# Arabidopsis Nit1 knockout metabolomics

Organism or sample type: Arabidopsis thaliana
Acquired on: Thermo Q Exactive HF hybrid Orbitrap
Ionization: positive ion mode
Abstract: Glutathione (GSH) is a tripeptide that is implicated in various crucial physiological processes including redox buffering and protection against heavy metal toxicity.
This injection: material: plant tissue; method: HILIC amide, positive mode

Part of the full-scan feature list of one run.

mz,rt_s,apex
514.240,64,3.8e6
243.996,64,2.5e6
200.165,64,2.3e6
216.142,64,1.5e6
176.071,64,1.4e6
173.165,64,3.5e6
498.291,64,4.7e6
172.097,64,1.5e6
251.186,65,6.2e6
247.184,65,4.1e6
224.108,65,4.1e6
138.128,65,3.0e6
128.053,65,3.9e6
205.097,66,5.2e6
135.102,66,1.9e6
221.092,66,1.3e6
119.053,66,1.1e7
542.318,66,5.8e6
179.035,66,5.4e6
355.064,66,5.3e6
71.991,66,3.5e6
124.112,66,2.0e6
118.069,66,1.6e6
98.060,66,1.3e6
111.092,66,1.3e6
607.292,67,5.3e6
223.094,67,2.8e6
130.065,67,1.8e6
130.159,67,1.8e6
210.093,67,1.3e6
233.169,67,1.3e6
172.133,67,5.7e6
164.020,67,3.5e6
111.117,68,4.2e6
80.050,68,2.4e6
586.344,68,2.3e6
151.087,68,2.3e6
145.097,68,1.7e6
118.032,68,1.4e6
180.069,68,1.1e7
159.113,68,4.0e6
258.011,68,2.1e6
144.048,68,1.8e6
170.118,69,3.1e6
144.982,69,1.9e6
92.037,69,1.5e6
131.053,69,5.5e6
260.059,69,1.9e6
193.144,69,5.0e6
117.102,69,1.8e6
210.170,69,1.5e6
630.370,69,1.4e6
116.071,70,5.1e6
216.196,70,3.4e6
138.113,70,2.6e6
177.095,70,1.8e6
124.039,71,2.0e6
154.123,71,1.3e6
97.076,71,1.3e6
195.124,71,6.0e6
205.137,71,5.5e6
96.081,71,3.9e6
161.079,71,3.4e6
182.061,71,2.4e6
130.086,71,2.2e6
115.058,71,1.8e6
143.053,71,1.4e6
177.106,71,1.4e6
161.076,71,1.3e6
126.091,72,6.4e6
123.117,72,6.0e6
416.066,72,5.1e6
179.074,72,4.7e6
88.076,72,4.6e6
418.081,72,3.4e6
169.122,72,3.2e6
107.086,72,2.7e6
283.152,72,1.6e6
151.112,72,1.3e6
321.167,72,3.3e6
92.037,72,1.4e6
191.121,73,6.3e6
158.096,73,2.4e6
221.092,73,8.8e6
184.020,73,2.1e6
145.577,73,1.5e6
146.552,73,1.5e6
147.061,73,5.4e6
63.998,73,3.4e6
85.011,73,2.1e6
82.065,74,2.8e6
75.026,74,2.0e6
117.037,74,1.6e6
81.034,74,1.5e6
149.074,74,5.3e6
334.070,75,2.1e6
205.061,75,2.1e6
210.062,75,1.6e6
237.087,75,1.5e6
102.128,76,4.2e6
